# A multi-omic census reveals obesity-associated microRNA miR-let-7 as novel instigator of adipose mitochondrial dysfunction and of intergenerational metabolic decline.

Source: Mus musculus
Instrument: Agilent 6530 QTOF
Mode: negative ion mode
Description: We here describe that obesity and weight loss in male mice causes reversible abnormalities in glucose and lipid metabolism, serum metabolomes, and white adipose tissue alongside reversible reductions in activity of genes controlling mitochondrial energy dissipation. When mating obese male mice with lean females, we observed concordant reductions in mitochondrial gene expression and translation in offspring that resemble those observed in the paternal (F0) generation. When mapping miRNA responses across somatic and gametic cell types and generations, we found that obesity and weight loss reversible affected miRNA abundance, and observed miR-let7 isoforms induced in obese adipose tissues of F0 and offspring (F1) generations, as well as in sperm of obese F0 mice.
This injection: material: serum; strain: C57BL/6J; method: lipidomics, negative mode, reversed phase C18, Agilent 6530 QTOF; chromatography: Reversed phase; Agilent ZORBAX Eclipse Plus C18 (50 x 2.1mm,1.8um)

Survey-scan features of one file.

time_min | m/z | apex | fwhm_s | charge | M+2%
2.46 | 905.521 | 1.1e3 | 8 | - | -
2.47 | 629.312 | 3.0e3 | 8 | 1 | 19
2.47 | 577.317 | 3.0e3 | 9 | 1 | -
2.47 | 553.199 | 1.6e3 | 6 | - | -
2.47 | 403.205 | 1.6e3 | 9 | - | -
2.47 | 403.122 | 1.3e3 | 38 | - | -
2.47 | 420.205 | 1.3e3 | 6 | - | -
2.48 | 431.178 | 1.1e3 | 6 | - | -
2.48 | 533.290 | 1.1e3 | 12 | - | -
2.49 | 739.218 | 1.9e3 | 10 | 1 | -
2.50 | 601.279 | 1.9e3 | 11 | - | -
2.50 | 305.216 | 1.7e3 | 10 | - | -
2.50 | 291.199 | 1.6e3 | 29 | - | -
2.50 | 171.098 | 1.2e3 | 10 | - | -
2.51 | 655.419 | 2.4e3 | 6 | 1 | -
2.52 | 219.006 | 1.4e3 | 8 | - | -
2.52 | 221.014 | 1.2e3 | 4 | - | -
2.52 | 464.311 | 1.1e3 | 5 | - | -
2.54 | 234.975 | 1.2e3 | 36 | - | -
2.55 | 269.244 | 1.3e3 | 21 | - | -
2.55 | 397.226 | 2.0e3 | 47 | - | -
2.55 | 197.049 | 1.5e3 | 25 | - | -
2.57 | 146.972 | 1.4e3 | 21 | - | -
2.57 | 421.330 | 1.3e3 | 10 | - | -
2.57 | 283.037 | 1.2e3 | 6 | - | -
2.58 | 158.937 | 1.5e3 | 16 | - | -
2.58 | 291.203 | 1.4e3 | 6 | - | -
2.59 | 233.028 | 1.9e3 | 17 | - | -
2.60 | 283.032 | 1.3e3 | 4 | - | -
2.60 | 253.032 | 1.1e3 | 6 | - | -
2.60 | 216.935 | 1.8e3 | 15 | - | -
2.60 | 218.933 | 1.1e3 | 16 | - | -
2.61 | 217.120 | 2.0e3 | 7 | - | -
2.61 | 195.081 | 1.2e3 | 7 | - | -
2.61 | 381.232 | 1.2e3 | 19 | - | -
2.62 | 549.319 | 1.8e3 | 7 | - | -
2.62 | 448.174 | 1.3e3 | 20 | - | -
2.63 | 468.321 | 2.6e3 | 7 | - | -
2.64 | 405.223 | 1.4e3 | 7 | - | -
2.65 | 441.256 | 1.4e3 | 4 | - | -
2.65 | 305.214 | 2.1e3 | 2 | - | -
2.65 | 469.310 | 1.3e3 | 8 | - | -
2.65 | 301.006 | 1.1e3 | 8 | - | -
2.67 | 113.071 | 2.7e3 | 7 | - | -
2.67 | 703.002 | 1.2e3 | 17 | - | -
2.68 | 225.006 | 2.2e3 | 14 | - | -
2.68 | 422.144 | 1.6e3 | 19 | - | -
2.68 | 561.323 | 1.4e3 | 7 | - | -
2.70 | 423.149 | 1.8e3 | 34 | - | -
2.70 | 381.228 | 1.4e3 | 6 | - | -
2.70 | 425.257 | 1.1e3 | 15 | - | -
2.70 | 627.016 | 2.1e3 | 16 | - | -
2.70 | 269.246 | 1.6e3 | 4 | - | -
2.70 | 709.020 | 1.3e3 | 16 | - | -
2.71 | 671.268 | 1.8e3 | 5 | 1 | -
2.71 | 358.998 | 1.3e3 | 19 | - | -
2.71 | 221.013 | 1.2e3 | 5 | - | -
2.73 | 734.501 | 2.5e3 | 6 | 1 | -
2.73 | 445.323 | 1.6e3 | 9 | - | -
2.73 | 367.283 | 1.3e3 | 4 | - | -
2.73 | 388.029 | 1.2e3 | 46 | - | -
2.73 | 497.290 | 1.1e3 | 4 | - | -
2.73 | 101.934 | 1.1e3 | 17 | - | -
2.74 | 291.008 | 1.6e3 | 18 | - | -
2.74 | 305.217 | 2.0e3 | 3 | - | -
2.74 | 397.231 | 1.7e3 | 6 | - | -
2.75 | 311.171 | 1.9e3 | 8 | - | -
2.75 | 441.250 | 1.5e3 | 12 | - | -
2.75 | 195.084 | 1.4e3 | 19 | - | -
2.75 | 523.365 | 1.2e3 | 5 | - | -
2.76 | 454.117 | 1.3e3 | 9 | - | -
2.76 | 773.481 | 1.1e3 | 9 | - | -
2.76 | 520.910 | 1.1e3 | 6 | - | -
2.77 | 1200.234 | 2.3e3 | 6 | 1 | -
2.77 | 765.233 | 1.7e3 | 7 | - | -
2.77 | 339.196 | 1.2e3 | 10 | - | -
2.78 | 689.247 | 2.3e3 | 8 | - | -
2.78 | 903.453 | 2.0e3 | 5 | - | -
2.78 | 503.249 | 1.6e3 | 7 | - | -
2.78 | 847.237 | 1.1e3 | 8 | - | -
2.78 | 771.249 | 1.1e3 | 10 | - | -
2.79 | 375.213 | 2.5e3 | 4 | - | -
2.79 | 620.365 | 1.9e3 | 5 | - | -
2.79 | 909.471 | 1.5e3 | 5 | 1 | -
2.79 | 579.214 | 1.3e3 | 2 | - | -
2.79 | 985.454 | 1.3e3 | 4 | - | -
2.79 | 433.327 | 1.2e3 | 9 | - | -
2.79 | 555.252 | 1.2e3 | 6 | - | -
2.79 | 573.243 | 3.0e3 | 5 | 1 | -
2.79 | 497.218 | 2.7e3 | 4 | - | -
2.79 | 1038.739 | 2.6e3 | 4 | 1 | 35
2.79 | 421.249 | 2.6e3 | 7 | 1 | -
2.79 | 412.212 | 2.5e3 | 5 | - | -
2.79 | 883.675 | 2.0e3 | 4 | 1 | -
2.79 | 965.677 | 2.0e3 | 3 | 1 | -
2.79 | 657.438 | 1.9e3 | 5 | 1 | -
2.79 | 900.523 | 1.8e3 | 6 | - | -
2.79 | 362.395 | 1.7e3 | 4 | - | -
2.79 | 473.259 | 1.6e3 | 4 | - | -
2.79 | 429.228 | 1.6e3 | 3 | - | -
2.79 | 419.208 | 1.5e3 | 2 | - | -
2.79 | 1047.683 | 1.2e3 | 4 | 1 | -
2.79 | 872.498 | 1.2e3 | 7 | - | -
2.79 | 1041.667 | 1.2e3 | 2 | 1 | -
2.80 | 821.481 | 3.3e3 | 4 | 1 | -
2.80 | 827.463 | 3.2e3 | 4 | 1 | 20
2.80 | 459.213 | 2.5e3 | 4 | - | -
2.80 | 931.675 | 1.5e3 | 4 | 1 | -
2.80 | 541.215 | 1.4e3 | 6 | - | -
2.80 | 655.243 | 1.3e3 | 7 | - | -
2.80 | 1013.675 | 1.3e3 | 4 | 1 | -
2.80 | 429.223 | 1.3e3 | 4 | - | -
2.80 | 787.450 | 1.3e3 | 3 | - | -
2.80 | 253.031 | 1.2e3 | 8 | - | -
2.80 | 875.467 | 1.2e3 | 5 | 1 | -
2.80 | 511.223 | 1.2e3 | 8 | - | -
2.80 | 496.368 | 1.1e3 | 6 | - | -
2.81 | 446.205 | 3.1e3 | 22 | - | -
2.81 | 386.322 | 2.4e3 | 3 | - | -
2.81 | 677.453 | 2.3e3 | 3 | 1 | -
2.81 | 328.381 | 2.3e3 | 4 | - | -
2.81 | 415.299 | 2.1e3 | 11 | 1 | -
2.81 | 461.219 | 1.8e3 | 5 | - | -
2.81 | 740.504 | 1.7e3 | 4 | - | -
2.81 | 848.532 | 1.6e3 | 6 | - | -
2.81 | 283.035 | 1.4e3 | 10 | - | -
2.81 | 239.094 | 1.3e3 | 3 | - | -
2.81 | 907.672 | 1.2e3 | 3 | 1 | -
2.81 | 579.224 | 1.2e3 | 3 | - | -
2.82 | 283.258 | 3.4e3 | 6 | - | -
2.82 | 463.208 | 3.4e3 | 6 | 1 | -
2.82 | 769.460 | 2.8e3 | 5 | 1 | -
2.82 | 445.319 | 2.1e3 | 6 | - | -
2.82 | 339.200 | 1.8e3 | 4 | - | -
2.82 | 759.456 | 1.6e3 | 5 | - | -
2.82 | 692.411 | 1.3e3 | 9 | - | -
2.82 | 989.676 | 1.2e3 | 2 | - | -
2.82 | 527.247 | 1.2e3 | 9 | - | -
2.82 | 681.440 | 1.2e3 | 3 | - | -
2.83 | 388.210 | 2.4e3 | 5 | - | -
2.83 | 735.461 | 2.3e3 | 2 | - | -
2.83 | 291.200 | 2.1e3 | 11 | - | -
2.83 | 469.262 | 1.5e3 | 5 | - | -
2.83 | 668.404 | 1.4e3 | 7 | - | -
2.83 | 851.466 | 1.3e3 | 4 | 1 | -
2.83 | 644.366 | 1.1e3 | 4 | - | -
2.84 | 401.214 | 1.7e3 | 3 | - | -
2.84 | 543.226 | 1.6e3 | 3 | - | -
2.84 | 456.997 | 1.4e3 | 6 | - | -
2.84 | 521.228 | 1.1e3 | 6 | - | -
2.84 | 707.227 | 1.1e3 | 4 | - | -
2.85 | 729.455 | 1.5e3 | 7 | 1 | -
2.85 | 371.223 | 1.3e3 | 6 | - | -
2.85 | 625.228 | 1.1e3 | 5 | - | -
2.86 | 631.245 | 1.6e3 | 6 | - | -
2.87 | 421.157 | 3.1e3 | 24 | - | -
2.87 | 269.245 | 2.1e3 | 3 | - | -
2.87 | 242.175 | 1.4e3 | 5 | - | -
2.88 | 101.004 | 1.7e3 | 5 | - | -
2.88 | 844.536 | 1.5e3 | 5 | 1 | -
2.88 | 311.168 | 1.3e3 | 13 | - | -
2.88 | 381.232 | 1.2e3 | 11 | - | -
2.88 | 219.004 | 1.1e3 | 5 | - | -
2.89 | 277.184 | 2.0e3 | 5 | - | -
2.89 | 319.230 | 1.4e3 | 22 | - | -
2.89 | 621.001 | 1.2e3 | 10 | - | -
2.90 | 423.145 | 1.5e3 | 11 | - | -
2.91 | 113.071 | 2.5e3 | 8 | - | -
2.91 | 636.421 | 2.2e3 | 6 | 1 | -
2.91 | 373.011 | 1.3e3 | 10 | - | -
2.91 | 441.255 | 1.2e3 | 3 | - | -
2.91 | 216.935 | 1.1e3 | 9 | - | -
2.91 | 171.096 | 1.1e3 | 11 | - | -
2.92 | 627.017 | 2.0e3 | 10 | - | -
2.92 | 233.028 | 1.4e3 | 9 | - | -
2.92 | 158.938 | 1.2e3 | 8 | - | -
2.93 | 397.226 | 1.8e3 | 11 | - | -
2.94 | 551.031 | 2.0e3 | 9 | - | -
2.94 | 138.020 | 1.7e3 | 11 | - | -
2.94 | 541.370 | 1.2e3 | 6 | - | -
2.94 | 574.412 | 2.0e3 | 7 | - | -
2.94 | 197.051 | 1.7e3 | 10 | - | -
2.94 | 209.004 | 1.4e3 | 28 | - | -
2.94 | 709.019 | 1.3e3 | 9 | - | -
2.94 | 633.034 | 1.1e3 | 8 | - | -
2.94 | 454.123 | 1.1e3 | 3 | - | -
2.95 | 499.172 | 3.1e3 | 9 | - | -
2.95 | 508.354 | 2.7e3 | 9 | - | -
2.96 | 146.973 | 1.4e3 | 29 | - | -
2.96 | 130.944 | 1.3e3 | 13 | - | -
2.96 | 171.100 | 1.1e3 | 3 | - | -
2.97 | 291.011 | 1.5e3 | 5 | - | -
2.98 | 239.095 | 1.8e3 | 3 | - | -
2.98 | 381.228 | 1.1e3 | 3 | - | -
2.99 | 576.428 | 2.8e3 | 8 | 1 | -
2.99 | 687.415 | 2.4e3 | 4 | 1 | -
2.99 | 490.281 | 1.7e3 | 37 | - | -
2.99 | 624.390 | 1.1e3 | 9 | - | -
2.99 | 685.434 | 2.0e3 | 7 | 1 | -
2.99 | 557.450 | 1.6e3 | 4 | - | -
2.99 | 321.000 | 1.2e3 | 34 | - | -
3.00 | 747.250 | 1.6e3 | 10 | - | -
3.00 | 219.003 | 1.3e3 | 6 | - | -
3.01 | 225.005 | 2.1e3 | 16 | - | -
3.01 | 253.031 | 1.8e3 | 34 | - | -
3.01 | 430.158 | 1.7e3 | 9 | - | -
3.01 | 319.241 | 1.5e3 | 5 | - | -
3.01 | 721.456 | 1.2e3 | 3 | - | -
3.02 | 531.252 | 1.9e3 | 6 | 1 | -
3.02 | 493.252 | 1.8e3 | 5 | - | -
3.02 | 639.455 | 1.5e3 | 6 | - | -
3.02 | 436.215 | 1.4e3 | 3 | - | -
3.02 | 473.272 | 1.4e3 | 8 | - | -
3.02 | 666.253 | 1.3e3 | 8 | - | -
3.02 | 653.214 | 1.3e3 | 7 | - | -
3.02 | 767.441 | 1.2e3 | 7 | - | -
3.02 | 715.442 | 1.2e3 | 7 | - | -
3.02 | 161.045 | 1.1e3 | 18 | - | -
3.02 | 700.450 | 1.1e3 | 5 | - | -
3.03 | 596.364 | 2.9e3 | 5 | - | -
3.03 | 517.216 | 2.7e3 | 6 | - | -
3.03 | 969.666 | 2.5e3 | 4 | 1 | -
3.03 | 405.224 | 2.3e3 | 7 | - | -
3.03 | 937.455 | 2.3e3 | 6 | 1 | -
3.03 | 943.472 | 1.9e3 | 6 | 1 | -
3.03 | 631.431 | 1.8e3 | 5 | 1 | -
3.03 | 377.095 | 1.3e3 | 20 | - | -
3.03 | 1139.689 | 1.3e3 | 4 | 1 | -
3.03 | 1247.885 | 1.3e3 | 3 | 1 | -
3.03 | 378.100 | 1.2e3 | 4 | - | -
3.03 | 643.230 | 1.2e3 | 7 | - | -
3.03 | 313.192 | 3.4e3 | 6 | 1 | 36
3.03 | 1051.669 | 3.3e3 | 4 | 1 | 30
3.03 | 276.992 | 2.9e3 | 134 | - | -
3.03 | 887.663 | 2.7e3 | 4 | 1 | 23
3.03 | 454.119 | 2.4e3 | 5 | - | -
3.03 | 449.248 | 2.3e3 | 6 | - | -
3.03 | 422.131 | 2.2e3 | 4 | - | -
3.03 | 1057.686 | 2.0e3 | 4 | 1 | -
3.03 | 555.214 | 1.9e3 | 7 | - | -
3.03 | 689.466 | 1.8e3 | 5 | - | -
3.03 | 340.125 | 1.8e3 | 34 | - | -
3.03 | 735.466 | 1.5e3 | 6 | - | -
3.03 | 675.460 | 1.5e3 | 5 | - | -
3.03 | 283.036 | 1.4e3 | 14 | - | -
3.03 | 482.154 | 1.3e3 | 19 | - | -
3.03 | 417.226 | 1.3e3 | 6 | - | -
3.03 | 599.219 | 1.3e3 | 7 | - | -
3.03 | 181.070 | 1.2e3 | 3 | - | -
3.03 | 1215.676 | 1.2e3 | 4 | 1 | -
3.03 | 1019.457 | 1.1e3 | 6 | - | -
3.03 | 803.503 | 1.1e3 | 6 | 1 | -
3.03 | 849.432 | 1.1e3 | 4 | - | -
3.04 | 473.209 | 3.2e3 | 6 | - | -
3.04 | 351.225 | 3.0e3 | 7 | - | -
3.04 | 397.243 | 2.9e3 | 3 | - | -
3.04 | 1176.236 | 2.8e3 | 6 | 1 | -
3.04 | 597.363 | 2.0e3 | 5 | 1 | -
3.04 | 610.436 | 2.0e3 | 4 | - | -
3.04 | 352.220 | 1.7e3 | 7 | - | -
3.04 | 395.199 | 1.6e3 | 4 | - | -
3.04 | 146.970 | 1.6e3 | 4 | - | -
3.04 | 375.183 | 1.5e3 | 17 | - | -
3.04 | 477.199 | 1.5e3 | 5 | - | -
3.04 | 1133.668 | 1.5e3 | 5 | 1 | -
3.04 | 403.121 | 1.5e3 | 15 | - | -
3.04 | 358.997 | 1.4e3 | 54 | - | -
3.04 | 118.969 | 1.2e3 | 23 | - | -
3.04 | 549.428 | 1.1e3 | 4 | - | -
3.05 | 397.246 | 2.9e3 | 4 | - | -
3.05 | 422.215 | 2.0e3 | 5 | - | -
3.05 | 401.135 | 2.0e3 | 12 | - | -
3.05 | 713.436 | 1.7e3 | 5 | - | -
3.05 | 155.000 | 1.6e3 | 20 | - | -
3.06 | 323.220 | 2.8e3 | 9 | - | -
3.06 | 503.247 | 2.3e3 | 7 | - | -
3.06 | 306.026 | 2.2e3 | 44 | - | -
3.06 | 741.235 | 2.2e3 | 8 | - | -
3.06 | 392.210 | 1.6e3 | 7 | - | -
3.06 | 355.201 | 1.2e3 | 5 | - | -
3.07 | 487.228 | 1.6e3 | 10 | - | -
3.07 | 569.229 | 1.1e3 | 8 | - | -
3.08 | 447.346 | 2.7e3 | 9 | 1 | -
3.08 | 583.464 | 1.8e3 | 3 | - | -
3.08 | 223.140 | 1.6e3 | 11 | - | -
3.08 | 641.420 | 3.1e3 | 7 | 1 | -
3.08 | 469.254 | 2.2e3 | 6 | - | -
3.08 | 445.323 | 1.7e3 | 14 | - | -
3.08 | 423.141 | 1.3e3 | 9 | - | -
3.08 | 665.467 | 1.2e3 | 4 | - | -
3.08 | 417.235 | 1.1e3 | 3 | - | -
3.09 | 819.522 | 1.2e3 | 5 | - | -
3.10 | 242.176 | 2.1e3 | 5 | - | -
3.10 | 823.236 | 1.6e3 | 10 | - | -
3.10 | 319.237 | 1.3e3 | 2 | - | -
3.10 | 510.352 | 1.3e3 | 6 | - | -
3.10 | 655.423 | 1.2e3 | 8 | - | -
3.10 | 393.272 | 1.2e3 | 3 | - | -
3.11 | 641.411 | 2.9e3 | 5 | 1 | -
3.11 | 509.330 | 2.9e3 | 5 | - | -
3.11 | 239.094 | 2.0e3 | 9 | - | -
3.11 | 397.233 | 1.7e3 | 6 | - | -
3.11 | 195.084 | 1.1e3 | 6 | - | -
3.12 | 422.136 | 1.9e3 | 14 | - | -
3.12 | 475.208 | 1.2e3 | 5 | - | -
3.13 | 456.996 | 1.3e3 | 8 | - | -
3.13 | 551.032 | 2.0e3 | 7 | - | -
3.13 | 217.122 | 1.6e3 | 6 | - | -
3.13 | 759.497 | 1.4e3 | 4 | 1 | 39
3.13 | 633.033 | 1.3e3 | 5 | - | -
3.14 | 620.454 | 2.8e3 | 6 | 1 | -
3.14 | 113.071 | 2.5e3 | 11 | - | -
3.14 | 499.174 | 2.2e3 | 5 | - | -
3.14 | 155.003 | 1.6e3 | 4 | - | -
3.14 | 619.404 | 1.3e3 | 6 | - | -
3.14 | 181.072 | 1.2e3 | 19 | - | -
3.15 | 627.017 | 2.2e3 | 6 | - | -
3.15 | 225.010 | 1.5e3 | 11 | - | -
3.15 | 233.029 | 1.2e3 | 9 | - | -
3.15 | 618.443 | 1.1e3 | 15 | - | -
3.16 | 618.437 | 1.7e3 | 7 | - | -
3.16 | 101.933 | 1.1e3 | 6 | - | -
3.17 | 293.245 | 1.3e3 | 5 | - | -
3.18 | 493.256 | 2.3e3 | 5 | - | -
3.18 | 576.429 | 3.1e3 | 6 | 1 | -
3.18 | 715.475 | 1.8e3 | 6 | - | -
3.18 | 642.463 | 1.1e3 | 5 | - | -
3.19 | 559.467 | 3.1e3 | 7 | 1 | -
3.19 | 633.481 | 2.3e3 | 4 | - | -
3.19 | 642.472 | 1.3e3 | 8 | - | -
3.20 | 558.421 | 1.5e3 | 6 | - | -
3.20 | 257.238 | 1.3e3 | 12 | - | -
3.20 | 179.055 | 1.3e3 | 3 | - | -
3.20 | 692.265 | 1.2e3 | 10 | - | -
3.20 | 625.237 | 1.1e3 | 7 | - | -
3.21 | 341.112 | 2.8e3 | 9 | - | -
3.21 | 581.229 | 2.4e3 | 7 | - | -
3.21 | 780.539 | 2.2e3 | 6 | 1 | -
3.21 | 704.384 | 1.2e3 | 6 | - | -
3.21 | 705.380 | 1.2e3 | 3 | - | -
3.22 | 495.366 | 3.3e3 | 6 | 1 | -
3.22 | 475.265 | 3.1e3 | 6 | 1 | -
3.22 | 623.376 | 2.7e3 | 6 | 1 | -
3.22 | 543.232 | 2.7e3 | 7 | 1 | 30
3.22 | 505.268 | 2.6e3 | 5 | - | -
3.22 | 1135.730 | 2.6e3 | 5 | 1 | 30
3.22 | 341.202 | 2.2e3 | 7 | - | -
3.22 | 670.482 | 1.9e3 | 4 | - | -
3.22 | 727.493 | 1.9e3 | 5 | 1 | -
3.22 | 1211.719 | 1.7e3 | 5 | 1 | 45
3.22 | 585.216 | 1.5e3 | 6 | - | -
3.22 | 1217.733 | 1.4e3 | 5 | 1 | -
3.22 | 455.111 | 1.3e3 | 9 | - | -
3.22 | 775.498 | 1.2e3 | 7 | - | -
3.22 | 1275.963 | 1.2e3 | 4 | 1 | -
3.22 | 597.230 | 1.2e3 | 7 | - | -
3.22 | 803.467 | 1.1e3 | 5 | - | -
3.22 | 643.443 | 1.1e3 | 6 | - | -
3.22 | 397.225 | 1.1e3 | 5 | - | -
3.23 | 1129.716 | 3.4e3 | 4 | 1 | 35
3.23 | 683.461 | 3.2e3 | 5 | 1 | 36
3.23 | 1202.251 | 3.0e3 | 6 | 1 | -
3.23 | 116.972 | 2.9e3 | 89 | - | -
3.23 | 601.457 | 2.3e3 | 4 | - | -
3.23 | 765.468 | 1.8e3 | 4 | 1 | 58
3.23 | 557.275 | 1.8e3 | 4 | - | -
3.23 | 1351.950 | 1.6e3 | 4 | 1 | -
3.23 | 513.243 | 1.6e3 | 9 | - | -
3.23 | 375.178 | 1.5e3 | 9 | - | -
3.23 | 469.256 | 1.5e3 | 7 | - | -
3.23 | 1193.960 | 1.5e3 | 4 | 1 | -
3.23 | 721.461 | 1.3e3 | 7 | 1 | -
3.23 | 883.703 | 1.3e3 | 3 | - | -
3.23 | 558.414 | 1.3e3 | 2 | - | -
3.23 | 403.124 | 1.2e3 | 8 | - | -
3.23 | 378.238 | 1.2e3 | 7 | - | -
3.23 | 421.212 | 3.0e3 | 3 | 1 | -
3.23 | 448.236 | 2.5e3 | 6 | - | -
3.23 | 503.214 | 2.1e3 | 6 | - | -
3.23 | 995.502 | 1.5e3 | 7 | 1 | -
3.23 | 345.262 | 1.2e3 | 8 | - | -
3.23 | 809.490 | 1.1e3 | 5 | - | -
3.23 | 378.104 | 1.1e3 | 2 | - | -
3.24 | 609.480 | 2.3e3 | 5 | 1 | -
3.24 | 644.360 | 1.2e3 | 7 | - | -
3.24 | 725.449 | 1.2e3 | 5 | - | -
3.24 | 709.484 | 1.2e3 | 8 | - | -
3.25 | 989.486 | 2.1e3 | 7 | 1 | -
3.25 | 691.469 | 1.8e3 | 4 | - | -
3.25 | 461.358 | 1.8e3 | 7 | - | -
3.25 | 557.269 | 1.7e3 | 6 | - | -
3.25 | 254.222 | 1.6e3 | 5 | - | -
3.25 | 155.003 | 1.4e3 | 2 | - | -
3.26 | 767.249 | 2.0e3 | 10 | 1 | -
3.26 | 597.386 | 1.9e3 | 7 | 1 | -
3.26 | 723.467 | 1.5e3 | 5 | - | -
3.26 | 401.135 | 1.5e3 | 21 | - | -
3.26 | 791.494 | 1.2e3 | 7 | 1 | -
3.26 | 736.500 | 1.2e3 | 4 | - | -
3.27 | 431.238 | 2.7e3 | 8 | - | -
